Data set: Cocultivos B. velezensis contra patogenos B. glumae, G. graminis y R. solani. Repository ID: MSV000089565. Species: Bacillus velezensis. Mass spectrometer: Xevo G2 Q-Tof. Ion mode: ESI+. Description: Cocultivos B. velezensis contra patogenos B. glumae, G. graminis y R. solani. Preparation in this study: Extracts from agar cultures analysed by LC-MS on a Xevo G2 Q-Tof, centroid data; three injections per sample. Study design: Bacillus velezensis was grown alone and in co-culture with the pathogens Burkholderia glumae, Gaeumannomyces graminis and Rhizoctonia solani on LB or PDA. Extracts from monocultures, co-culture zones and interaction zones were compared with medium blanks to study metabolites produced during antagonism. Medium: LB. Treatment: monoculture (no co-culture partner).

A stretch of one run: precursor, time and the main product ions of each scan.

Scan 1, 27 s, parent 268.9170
144.0885|1.00;
147.0898|0.44;
198.9285|0.36;
215.0876|0.18;
106.0697|0.17;
198.9407|0.17

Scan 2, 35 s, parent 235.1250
110.0750|1.00;
93.0479|0.20;
162.1039|0.12;
111.0749|0.11;
121.0410|0.08;
132.9052|0.06;
149.0739|0.04;
134.0570|0.04

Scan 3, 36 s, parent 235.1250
110.0742|1.00;
93.0476|0.30;
83.0633|0.23;
82.0551|0.13;
81.0475|0.12;
70.0679|0.07;
162.1072|0.05;
111.0764|0.05

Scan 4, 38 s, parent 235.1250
110.0742|1.00;
93.0476|0.18;
162.1061|0.12;
111.0772|0.06;
235.1228|0.06;
121.0428|0.04

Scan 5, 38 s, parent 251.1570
110.0741|1.00;
93.0474|0.28;
83.0631|0.23;
136.1025|0.17;
178.1377|0.13;
82.0552|0.11;
121.0883|0.11;
137.1093|0.11;
81.0476|0.10;
95.0635|0.08

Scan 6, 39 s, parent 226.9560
105.0732|1.00;
97.0784|0.65;
103.0565|0.44;
156.1421|0.40;
109.0822|0.33;
77.0420|0.32;
124.1004|0.32;
79.0567|0.31;
84.0836|0.26;
137.1121|0.26

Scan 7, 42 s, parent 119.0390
107.0636|1.00;
77.0419|0.66;
91.0570|0.33;
103.0573|0.25;
79.0444|0.21;
92.0282|0.14;
78.0451|0.09;
80.0529|0.09;
108.0711|0.07;
65.0160|0.07

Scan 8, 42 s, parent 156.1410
119.0385|1.00;
92.0289|0.31;
70.0695|0.22;
100.0796|0.09;
130.0697|0.07;
94.0679|0.07;
103.0574|0.07;
106.0721|0.06;
89.0341|0.05;
82.0698|0.05

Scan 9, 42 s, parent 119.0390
107.0632|1.00;
77.0413|0.78;
103.0571|0.35;
91.0571|0.30;
92.0271|0.26;
79.0446|0.18;
65.0158|0.09;
80.0536|0.08;
78.0437|0.08;
119.0368|0.06

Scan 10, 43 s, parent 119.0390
77.0414|1.00;
107.0634|0.69;
91.0572|0.53;
92.0268|0.39;
103.0576|0.34;
119.0380|0.24;
65.0166|0.24;
79.0442|0.18;
78.0414|0.12;
80.0528|0.12

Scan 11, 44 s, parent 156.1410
119.0382|1.00;
130.0683|0.89;
92.0266|0.56;
70.0676|0.50;
115.0569|0.43;
117.0605|0.25;
143.0760|0.17;
103.0579|0.12;
65.0173|0.11;
132.0841|0.10

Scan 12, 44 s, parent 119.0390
77.0409|1.00;
92.0266|0.45;
107.0623|0.41;
91.0576|0.35;
103.0574|0.31;
65.0162|0.30;
119.0380|0.27;
80.0528|0.08;
77.0156|0.07;
79.0442|0.06

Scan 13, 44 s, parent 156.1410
130.0681|1.00;
115.0574|0.27;
119.0385|0.27;
117.0595|0.20;
143.0774|0.16;
70.0681|0.12;
132.0845|0.11;
92.0265|0.10;
103.0555|0.08;
128.0512|0.05

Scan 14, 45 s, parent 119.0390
77.0410|1.00;
91.0571|0.61;
103.0569|0.44;
92.0270|0.39;
107.0640|0.29;
65.0159|0.26;
119.0372|0.21;
78.0451|0.09;
79.0435|0.07;
77.0161|0.05

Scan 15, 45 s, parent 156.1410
130.0680|1.00;
70.0678|0.30;
119.0378|0.22;
115.0538|0.21;
92.0280|0.20;
143.0761|0.18;
117.0613|0.14;
132.0860|0.08;
89.0407|0.08;
103.0563|0.07

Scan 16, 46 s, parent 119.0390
77.0413|1.00;
91.0570|0.37;
103.0575|0.26;
92.0269|0.20;
78.0456|0.11;
107.0637|0.10;
119.0381|0.09;
92.0570|0.08;
117.0600|0.07;
104.0585|0.07

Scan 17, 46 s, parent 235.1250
110.0742|1.00;
119.0758|0.89;
118.0681|0.61;
93.0474|0.30;
91.0569|0.28;
83.0630|0.24;
103.0571|0.19;
120.0824|0.19;
82.0553|0.14;
81.0472|0.12

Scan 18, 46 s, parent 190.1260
118.0680|1.00;
119.0748|0.60;
91.0563|0.27;
120.0821|0.20;
103.0571|0.16;
104.0537|0.12;
77.0407|0.12;
115.0576|0.08;
117.0615|0.08;
156.0827|0.07

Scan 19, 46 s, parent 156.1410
130.0691|1.00;
119.0396|0.59;
70.0682|0.29;
115.0568|0.25;
143.0757|0.25;
92.0268|0.23;
117.0579|0.19;
128.0514|0.15;
77.0414|0.10;
89.0403|0.10

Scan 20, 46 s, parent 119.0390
77.0413|1.00;
91.0571|0.41;
103.0576|0.36;
107.0646|0.08;
102.0500|0.07;
92.0266|0.07;
65.0148|0.06;
104.0586|0.06;
78.0457|0.06;
92.0605|0.05

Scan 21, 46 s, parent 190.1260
118.0682|1.00;
119.0759|0.58;
91.0578|0.41;
120.0813|0.18;
104.0520|0.11;
77.0422|0.10;
117.0620|0.09;
156.0839|0.07;
103.0574|0.07;
105.0720|0.06

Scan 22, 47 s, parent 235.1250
110.0745|1.00;
119.0759|0.74;
118.0681|0.56;
93.0478|0.24;
91.0570|0.20;
83.0629|0.19;
103.0571|0.16;
120.0826|0.14;
81.0477|0.12;
82.0552|0.12

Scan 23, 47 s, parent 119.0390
77.0414|1.00;
91.0568|0.49;
103.0579|0.35;
107.0670|0.09;
78.0441|0.06;
92.0268|0.06;
117.0601|0.05

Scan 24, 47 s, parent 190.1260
118.0689|1.00;
119.0770|0.46;
104.0511|0.29;
103.0575|0.25;
91.0564|0.24;
104.0634|0.15;
120.0819|0.13;
92.0641|0.13;
117.0572|0.12;
106.0676|0.11

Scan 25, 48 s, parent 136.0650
119.0385|1.00;
92.0277|0.46;
136.0656|0.14;
94.0427|0.07;
120.0405|0.05

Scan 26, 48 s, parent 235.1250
110.0745|1.00;
119.0760|0.51;
118.0682|0.41;
83.0634|0.23;
93.0480|0.23;
91.0569|0.16;
103.0571|0.12;
120.0819|0.12;
82.0554|0.12;
81.0476|0.12

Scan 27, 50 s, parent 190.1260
118.0680|1.00;
119.0751|0.57;
91.0571|0.38;
104.0535|0.15;
117.0571|0.10;
120.0808|0.09;
130.0679|0.09;
103.0581|0.09;
105.0703|0.05;
156.0863|0.05

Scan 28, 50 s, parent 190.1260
118.0685|1.00;
119.0761|0.51;
91.0570|0.35;
104.0520|0.13;
103.0574|0.10;
120.0836|0.10;
117.0598|0.09;
130.0691|0.08;
77.0419|0.06;
105.0729|0.06

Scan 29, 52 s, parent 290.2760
88.0786|1.00;
242.2538|0.81;
136.0667|0.27;
118.0892|0.17;
130.0673|0.13;
119.0403|0.10;
243.2552|0.09;
91.0583|0.06;
158.0627|0.05;
74.0637|0.04

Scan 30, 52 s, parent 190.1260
118.0684|1.00;
119.0751|0.54;
91.0575|0.38;
103.0570|0.11;
104.0534|0.10;
120.0820|0.09;
117.0601|0.07;
92.0586|0.07;
130.0712|0.06;
104.0667|0.04

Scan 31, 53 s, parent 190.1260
118.0685|1.00;
119.0760|0.56;
91.0572|0.32;
103.0565|0.18;
120.0827|0.11;
117.0611|0.11;
156.0848|0.08;
77.0413|0.08;
104.0532|0.07;
130.0705|0.07

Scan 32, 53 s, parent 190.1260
118.0684|1.00;
119.0756|0.46;
91.0570|0.32;
120.0828|0.10;
103.0568|0.09;
77.0417|0.09;
104.0516|0.06;
117.0605|0.05;
104.0642|0.05;
130.0706|0.05

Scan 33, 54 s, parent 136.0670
119.0386|1.00;
92.0270|0.37;
136.0651|0.13;
94.0435|0.05;
120.0401|0.05;
65.0164|0.05

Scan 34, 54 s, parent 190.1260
118.0677|1.00;
119.0760|0.51;
91.0570|0.31;
103.0574|0.14;
104.0524|0.13;
117.0622|0.11;
120.0839|0.09;
77.0419|0.08;
105.0714|0.07;
130.0687|0.05

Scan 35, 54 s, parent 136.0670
119.0386|1.00;
92.0270|0.38;
136.0651|0.17;
94.0440|0.06;
109.0546|0.05

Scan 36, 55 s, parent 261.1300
107.0521|1.00;
91.0574|0.31;
136.0786|0.27;
154.0774|0.12;
119.0528|0.11;
98.0624|0.11;
70.0681|0.10;
113.0741|0.07;
108.0556|0.07;
77.0415|0.06

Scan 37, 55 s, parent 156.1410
70.0687|1.00;
82.0680|0.31;
80.0527|0.31;
72.0845|0.20;
128.0571|0.17;
79.0564|0.17;
98.1002|0.16;
87.0683|0.16;
94.0694|0.11;
81.0571|0.11

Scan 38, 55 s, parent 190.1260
118.0678|1.00;
119.0752|0.61;
91.0579|0.35;
103.0570|0.13;
120.0798|0.10;
104.0633|0.10;
117.0598|0.09;
77.0412|0.08;
104.0526|0.07;
157.0923|0.07

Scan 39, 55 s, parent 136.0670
119.0382|1.00;
92.0273|0.36;
136.0650|0.13;
94.0423|0.12;
67.0312|0.04

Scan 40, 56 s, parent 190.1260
118.0681|1.00;
119.0751|0.58;
91.0573|0.48;
103.0561|0.13;
120.0796|0.12;
117.0601|0.09;
104.0542|0.08;
104.0659|0.08;
77.0424|0.07;
105.0738|0.06

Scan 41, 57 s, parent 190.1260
118.0685|1.00;
119.0750|0.54;
91.0572|0.25;
104.0579|0.15;
103.0575|0.13;
120.0820|0.13;
117.0603|0.10;
77.0412|0.08;
156.0844|0.07;
143.0743|0.05

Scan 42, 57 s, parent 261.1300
107.0522|1.00;
91.0571|0.32;
136.0788|0.27;
70.0680|0.12;
119.0519|0.12;
98.0622|0.11;
154.0774|0.11;
113.0742|0.06;
77.0407|0.06;
108.0557|0.05

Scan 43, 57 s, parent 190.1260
118.0686|1.00;
119.0747|0.60;
91.0566|0.37;
103.0567|0.16;
117.0594|0.11;
105.0755|0.10;
92.0632|0.09;
120.0823|0.09;
156.0829|0.07;
104.0566|0.07

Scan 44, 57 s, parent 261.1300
107.0522|1.00;
91.0571|0.29;
136.0789|0.26;
154.0772|0.15;
70.0682|0.13;
98.0626|0.11;
119.0525|0.11;
77.0415|0.07;
113.0740|0.06;
108.0557|0.06

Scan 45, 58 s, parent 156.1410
70.0686|1.00;
82.0667|0.44;
87.0709|0.26;
86.0621|0.25;
98.1000|0.21;
154.0681|0.15;
91.0557|0.14;
81.0601|0.13;
128.0615|0.11;
130.0692|0.10

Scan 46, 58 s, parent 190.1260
118.0683|1.00;
119.0756|0.62;
91.0575|0.39;
103.0564|0.17;
104.0562|0.17;
117.0597|0.14;
120.0815|0.13;
77.0410|0.10;
130.0705|0.09;
129.0712|0.07

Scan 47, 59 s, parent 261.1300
107.0521|1.00;
91.0571|0.29;
136.0791|0.27;
70.0681|0.13;
154.0768|0.12;
119.0525|0.10;
98.0629|0.08;
77.0417|0.08;
108.0561|0.06;
113.0732|0.06

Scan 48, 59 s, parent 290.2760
88.0786|1.00;
242.2524|0.76;
118.0891|0.12;
243.2564|0.11

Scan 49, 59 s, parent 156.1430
70.0684|1.00;
87.0707|0.58;
82.0679|0.56;
130.0705|0.52;
98.1004|0.42;
77.0429|0.32;
103.0587|0.29;
80.0517|0.25;
86.0640|0.21;
98.0632|0.18

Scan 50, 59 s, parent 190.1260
118.0678|1.00;
119.0736|0.63;
103.0569|0.25;
91.0569|0.23;
117.0617|0.13;
104.0493|0.10;
120.0826|0.08;
134.0974|0.08;
104.0652|0.07;
93.0682|0.06

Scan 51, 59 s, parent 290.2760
88.0785|1.00;
242.2524|0.77;
118.0897|0.11;
243.2550|0.11

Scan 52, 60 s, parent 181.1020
125.0736|1.00;
70.0680|0.60;
181.1008|0.18;
84.0472|0.14;
126.0764|0.07;
153.1059|0.06;
98.0625|0.05;
80.0526|0.05;
108.0844|0.05

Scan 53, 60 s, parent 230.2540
125.0740|1.00;
181.1004|0.44;
70.0663|0.26;
153.1048|0.13;
84.0458|0.13;
97.0781|0.09;
126.0781|0.09;
182.1030|0.07;
94.0680|0.05;
91.0569|0.04

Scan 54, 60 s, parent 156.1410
70.0682|1.00;
82.0687|0.57;
130.0687|0.39;
86.0612|0.27;
80.0471|0.26;
108.0839|0.25;
98.1004|0.22;
131.0692|0.20;
115.0572|0.20;
87.0704|0.18

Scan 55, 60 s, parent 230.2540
125.0744|1.00;
181.0998|0.52;
70.0679|0.23;
153.1040|0.16;
84.0469|0.14;
126.0767|0.12;
97.0800|0.11;
120.0852|0.05;
103.0587|0.05;
109.0794|0.05

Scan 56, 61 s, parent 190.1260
118.0685|1.00;
119.0756|0.50;
91.0570|0.35;
134.0998|0.21;
103.0560|0.18;
120.0822|0.15;
104.0519|0.13;
117.0617|0.10;
77.0419|0.09;
92.0594|0.07

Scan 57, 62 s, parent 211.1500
97.0787|1.00;
70.0680|0.84;
98.0614|0.36;
154.0782|0.35;
138.1311|0.31;
86.0992|0.26;
153.0691|0.14;
211.1491|0.11;
85.0435|0.09;
137.0743|0.07

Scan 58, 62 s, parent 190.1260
118.0681|1.00;
119.0753|0.60;
91.0568|0.31;
120.0817|0.27;
134.0983|0.15;
115.0561|0.12;
103.0573|0.12;
92.0611|0.10;
117.0636|0.09;
104.0532|0.08

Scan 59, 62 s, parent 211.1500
97.0787|1.00;
70.0677|0.76;
98.0629|0.39;
138.1309|0.31;
86.0990|0.30;
154.0771|0.28;
153.0689|0.15;
109.0812|0.11;
114.0934|0.10;
85.0428|0.09

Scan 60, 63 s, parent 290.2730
242.2516|1.00;
243.2557|0.18;
118.0890|0.10;
136.0638|0.04

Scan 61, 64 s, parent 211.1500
70.0680|1.00;
97.0790|0.56;
98.0626|0.49;
154.0767|0.44;
138.1306|0.38;
86.0994|0.29;
153.0689|0.17;
109.0792|0.08;
114.0945|0.07;
72.0487|0.05

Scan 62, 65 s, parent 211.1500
70.0677|1.00;
98.0625|0.53;
138.1310|0.40;
154.0773|0.38;
97.0792|0.35;
86.0990|0.28;
114.0939|0.13;
153.0693|0.12;
123.0960|0.06;
137.0754|0.06

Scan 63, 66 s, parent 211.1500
70.0681|1.00;
98.0625|0.51;
138.1308|0.39;
154.0768|0.36;
86.0992|0.36;
97.0786|0.34;
153.0691|0.14;
114.0935|0.11;
123.0953|0.06;
85.0422|0.06

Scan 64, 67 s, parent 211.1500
70.0682|1.00;
98.0627|0.51;
138.1310|0.43;
154.0766|0.40;
86.0993|0.33;
97.0793|0.31;
153.0690|0.16;
114.0932|0.13;
123.0950|0.13;
137.0753|0.06

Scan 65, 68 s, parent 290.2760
88.0786|1.00;
242.2523|0.85;
118.0893|0.12;
243.2558|0.10;
119.0746|0.06

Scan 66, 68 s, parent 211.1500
70.0683|1.00;
97.0791|0.74;
98.0633|0.71;
138.1326|0.47;
86.0994|0.41;
154.0779|0.36;
153.0692|0.14;
123.0941|0.12;
211.1480|0.11;
114.0944|0.09

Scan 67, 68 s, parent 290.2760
242.2539|1.00;
88.0786|0.98;
243.2560|0.17;
118.0901|0.13;
91.0579|0.10;
136.0669|0.09;
103.0564|0.08;
119.0755|0.08;
89.0802|0.06;
190.1267|0.06

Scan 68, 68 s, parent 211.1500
70.0683|1.00;
97.0787|0.88;
98.0625|0.69;
138.1313|0.48;
154.0763|0.45;
86.0994|0.40;
153.0698|0.17;
114.0950|0.12;
123.0956|0.12;
195.1043|0.11

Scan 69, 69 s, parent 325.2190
211.1481|1.00;
325.2168|0.66;
212.1505|0.11;
165.1414|0.06;
123.0936|0.05;
209.8779|0.05;
109.0780|0.04

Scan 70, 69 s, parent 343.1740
211.1486|1.00;
97.0793|0.49;
133.0348|0.25;
212.1515|0.12;
87.0290|0.09;
197.1320|0.09;
343.1738|0.08;
103.0570|0.07;
245.1333|0.06;
109.0795|0.05

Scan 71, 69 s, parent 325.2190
211.1487|1.00;
97.0789|0.86;
325.2172|0.63;
109.0798|0.13;
212.1511|0.11;
165.1418|0.08;
123.0944|0.07;
209.8789|0.07;
110.0859|0.04;
237.1655|0.04

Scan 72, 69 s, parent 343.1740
211.1485|1.00;
97.0788|0.48;
133.0348|0.27;
87.0290|0.12;
212.1499|0.08;
343.1729|0.07;
197.1330|0.06;
109.0783|0.06;
103.0566|0.05

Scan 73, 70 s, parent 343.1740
211.1487|1.00;
97.0789|0.46;
133.0354|0.19;
87.0291|0.11;
212.1493|0.10;
103.0561|0.08;
197.1318|0.07;
343.1751|0.07;
109.0794|0.05

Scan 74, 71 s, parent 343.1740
211.1485|1.00;
97.0789|0.50;
133.0353|0.28;
87.0292|0.12;
212.1486|0.10;
343.1719|0.10;
103.0570|0.08;
109.0791|0.07;
197.1324|0.07;
245.1339|0.05

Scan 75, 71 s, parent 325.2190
211.1480|1.00;
325.2165|0.70;
212.1507|0.11;
165.1412|0.08;
123.0954|0.07;
109.0785|0.07;
209.8756|0.05;
279.2091|0.05;
237.1643|0.04;
239.1324|0.04

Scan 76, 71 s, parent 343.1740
211.1487|1.00;
97.0790|0.50;
133.0345|0.23;
87.0297|0.12;
212.1517|0.10;
197.1315|0.09;
109.0792|0.08;
343.1753|0.07;
103.0585|0.07;
245.1333|0.05

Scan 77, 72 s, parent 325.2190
211.1486|1.00;
97.0789|0.96;
325.2176|0.73;
109.0793|0.17;
123.0941|0.11;
212.1509|0.10;
165.1416|0.09;
110.0860|0.09;
279.2109|0.06;
209.8773|0.05

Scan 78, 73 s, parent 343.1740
211.1486|1.00;
97.0789|0.59;
133.0354|0.25;
197.1320|0.13;
87.0296|0.11;
212.1533|0.09;
103.0566|0.08;
343.1745|0.08;
245.1347|0.06;
109.0796|0.06

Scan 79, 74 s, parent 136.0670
119.0382|1.00;
92.0267|0.30;
136.0639|0.11;
94.0426|0.07

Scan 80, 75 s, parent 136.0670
119.0386|1.00;
92.0275|0.38;
136.0656|0.20;
94.0418|0.08;
120.0427|0.07

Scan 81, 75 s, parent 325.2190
211.1480|1.00;
325.2167|0.78;
212.1511|0.10;
165.1415|0.08;
279.2117|0.06;
109.0791|0.06;
237.1638|0.05;
209.8796|0.05;
123.0955|0.04

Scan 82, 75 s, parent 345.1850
97.0784|1.00;
345.1863|0.77;
197.1320|0.59;
103.0572|0.56;
245.1324|0.39;
107.0528|0.24;
109.0810|0.14;
79.0563|0.14;
153.0695|0.12;
131.0534|0.10

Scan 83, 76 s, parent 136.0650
119.0389|1.00;
92.0272|0.49;
136.0658|0.10;
94.0433|0.08;
109.0542|0.04

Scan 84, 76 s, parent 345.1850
97.0791|1.00;
345.1854|0.78;
103.0570|0.68;
197.1326|0.59;
245.1321|0.53;
107.0515|0.20;
131.0516|0.14;
153.0722|0.13;
109.0789|0.12;
79.0578|0.10

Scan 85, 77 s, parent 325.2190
211.1478|1.00;
325.2160|0.83;
212.1511|0.11;
165.1420|0.07;
109.0798|0.06;
123.0951|0.06;
209.8762|0.05;
279.2089|0.05

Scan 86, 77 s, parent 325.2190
211.1486|1.00;
97.0791|0.82;
325.2182|0.74;
109.0788|0.14;
212.1521|0.12;
123.0946|0.11;
165.1429|0.09;
209.8776|0.08;
98.0819|0.05;
110.0869|0.05

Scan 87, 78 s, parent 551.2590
438.1696|1.00;
305.0932|0.39;
341.1159|0.36;
323.1050|0.30;
420.1640|0.27;
439.1738|0.16;
251.1407|0.14;
364.2039|0.12;
138.0542|0.11;
295.1159|0.09

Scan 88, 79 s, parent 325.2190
211.1482|1.00;
325.2187|0.69;
97.0792|0.62;
209.8776|0.14;
109.0788|0.10;
165.1404|0.09;
212.1512|0.09;
279.2084|0.06;
123.0945|0.06;
110.0875|0.05

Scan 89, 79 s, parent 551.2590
438.1679|1.00;
420.1564|0.49;
305.0995|0.28;
323.1083|0.26;
341.1153|0.24;
290.1653|0.16;
533.2431|0.15;
251.1353|0.14;
380.1625|0.12;
183.1479|0.12

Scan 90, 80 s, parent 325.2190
211.1477|1.00;
325.2187|0.88;
97.0792|0.77;
209.8791|0.24;
212.1507|0.14;
109.0781|0.13;
227.8885|0.10;
279.2115|0.08;
165.1404|0.07;
123.0951|0.05

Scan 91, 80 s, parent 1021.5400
184.2091|1.00;
136.0779|0.61;
278.1187|0.51;
340.2624|0.40;
327.2680|0.39;
441.3123|0.39;
396.2870|0.34;
378.2827|0.25;
250.1203|0.25;
986.4908|0.21

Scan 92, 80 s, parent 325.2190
211.1482|1.00;
325.2178|0.78;
97.0787|0.77;
209.8776|0.24;
123.0958|0.15;
109.0776|0.11;
110.0847|0.10;
165.1413|0.09;
212.1520|0.08;
237.1615|0.08

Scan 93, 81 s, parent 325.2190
211.1473|1.00;
325.2174|0.96;
97.0787|0.94;
209.8784|0.34;
109.0777|0.24;
212.1512|0.12;
165.1409|0.08;
227.8900|0.08;
110.0860|0.08;
123.0937|0.07

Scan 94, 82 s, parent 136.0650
119.0386|1.00;
92.0278|0.33;
136.0658|0.16;
121.0802|0.10;
65.0160|0.08;
122.0863|0.06;
94.0691|0.04

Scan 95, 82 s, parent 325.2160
211.1487|1.00;
325.2175|0.90;
97.0789|0.81;
209.8786|0.79;
227.8914|0.37;
123.0923|0.29;
109.0787|0.22;
212.1531|0.12;
210.8801|0.10;
165.1456|0.10

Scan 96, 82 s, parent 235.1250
120.0840|1.00;
110.0740|0.85;
119.0775|0.33;
118.0681|0.27;
93.0473|0.25;
103.0569|0.25;
83.0636|0.16;
91.0567|0.16;
121.0869|0.13;
81.0486|0.11

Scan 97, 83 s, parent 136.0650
119.0385|1.00;
92.0279|0.36;
136.0662|0.16;
94.0426|0.11;
65.0171|0.07;
121.0801|0.06;
120.0404|0.06;
122.0874|0.06;
67.0311|0.04

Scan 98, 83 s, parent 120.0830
77.0418|1.00;
103.0591|0.44;
91.0566|0.28;
78.0392|0.12;
102.0524|0.09;
107.0634|0.07;
120.0869|0.07;
92.0285|0.05;
78.0515|0.05;
78.0454|0.04

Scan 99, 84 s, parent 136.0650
119.0385|1.00;
92.0272|0.61;
136.0650|0.13;
120.0387|0.10;
91.0589|0.08;
94.0451|0.07;
67.0326|0.05

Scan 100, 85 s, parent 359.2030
245.1342|1.00;
359.2021|0.64;
211.1483|0.43;
136.0660|0.31;
246.1374|0.18;
199.1270|0.09;
103.0582|0.08;
212.1531|0.08;
153.0700|0.08;
282.0909|0.05

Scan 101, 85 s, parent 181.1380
109.0791|1.00;
123.0947|0.87;
152.0977|0.74;
151.0907|0.72;
124.1012|0.17;
95.0623|0.16;
97.0787|0.13;
147.0941|0.13;
153.1026|0.12;
133.0805|0.11

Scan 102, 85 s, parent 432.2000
245.1330|1.00;
146.0633|0.39;
97.0790|0.32;
118.0677|0.19;
246.1383|0.12;
103.0568|0.12;
144.0850|0.10;
188.0752|0.07;
107.0522|0.05;
131.0530|0.05

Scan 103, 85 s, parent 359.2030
97.0788|1.00;
245.1337|0.65;
359.2025|0.56;
103.0570|0.51;
211.1488|0.34;
107.0519|0.23;
109.0794|0.10;
131.0515|0.10;
136.0672|0.08;
77.0410|0.07

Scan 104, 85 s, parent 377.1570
245.1337|1.00;
97.0789|0.38;
133.0351|0.26;
103.0570|0.22;
87.0296|0.13;
377.1579|0.11;
131.0521|0.10;
246.1361|0.09;
79.0577|0.09;
107.0545|0.08

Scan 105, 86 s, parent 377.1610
245.1323|1.00;
133.0348|0.12;
377.1567|0.11;
246.1349|0.11;
103.0577|0.06

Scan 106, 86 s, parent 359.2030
97.0790|1.00;
245.1332|0.75;
359.2030|0.71;
103.0571|0.56;
211.1484|0.34;
107.0520|0.20;
131.0515|0.13;
109.0803|0.09;
199.1257|0.08;
79.0568|0.08

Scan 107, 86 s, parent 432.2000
245.1327|1.00;
146.0628|0.41;
97.0793|0.28;
118.0686|0.23;
144.0844|0.12;
246.1384|0.10;
103.0575|0.08;
188.0751|0.08;
107.0539|0.06

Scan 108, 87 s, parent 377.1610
245.1338|1.00;
97.0791|0.41;
133.0352|0.30;
103.0565|0.28;
246.1349|0.13;
107.0519|0.09;
377.1574|0.09;
87.0288|0.09;
131.0518|0.08;
79.0561|0.06

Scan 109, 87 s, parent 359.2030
97.0787|1.00;
245.1339|0.64;
359.2029|0.63;
103.0573|0.44;
211.1484|0.38;
107.0521|0.15;
212.1483|0.11;
131.0542|0.10;
136.0649|0.10;
109.0795|0.07

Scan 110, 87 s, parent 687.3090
687.3084|1.00;
407.2240|0.99;
303.0740|0.79;
669.2931|0.42;
521.1716|0.40;
409.2418|0.28;
425.2322|0.15;
408.2272|0.13;
670.2982|0.12;
243.0969|0.11

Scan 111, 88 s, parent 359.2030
97.0785|1.00;
359.2027|0.74;
245.1344|0.70;
103.0578|0.48;
211.1484|0.39;
107.0508|0.18;
246.1370|0.11;
131.0523|0.08;
98.0814|0.08;
199.1247|0.07

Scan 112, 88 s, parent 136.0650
119.0387|1.00;
92.0266|0.37;
136.0635|0.14;
77.0141|0.07;
94.0424|0.06;
120.0421|0.06;
109.0546|0.06;
67.0341|0.04

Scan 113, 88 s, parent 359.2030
97.0793|1.00;
245.1338|0.78;
359.2027|0.68;
103.0571|0.56;
211.1485|0.32;
107.0536|0.16;
131.0531|0.11;
246.1333|0.11;
135.0891|0.09;
79.0574|0.08

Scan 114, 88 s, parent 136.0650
119.0386|1.00;
92.0279|0.41;
136.0644|0.32;
94.0422|0.11;
65.0146|0.05

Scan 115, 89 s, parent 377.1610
245.1325|1.00;
133.0347|0.18;
377.1565|0.13;
246.1359|0.13;
131.0522|0.04

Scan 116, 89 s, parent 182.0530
134.0477|1.00;
107.0371|0.39;
149.9991|0.21;
109.0526|0.18;
108.0434|0.11;
92.0269|0.08;
165.0258|0.07;
110.0583|0.07;
70.0700|0.07;
153.0634|0.07

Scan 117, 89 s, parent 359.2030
97.0792|1.00;
359.2021|0.78;
245.1343|0.77;
103.0579|0.62;
160.1158|0.40;
211.1505|0.32;
145.0919|0.25;
107.0509|0.16;
199.1272|0.15;
175.1251|0.11

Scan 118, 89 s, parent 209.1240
107.0524|1.00;
77.0394|0.16;
95.0526|0.10;
135.0840|0.10;
91.0562|0.06;
95.0714|0.05;
97.0822|0.05
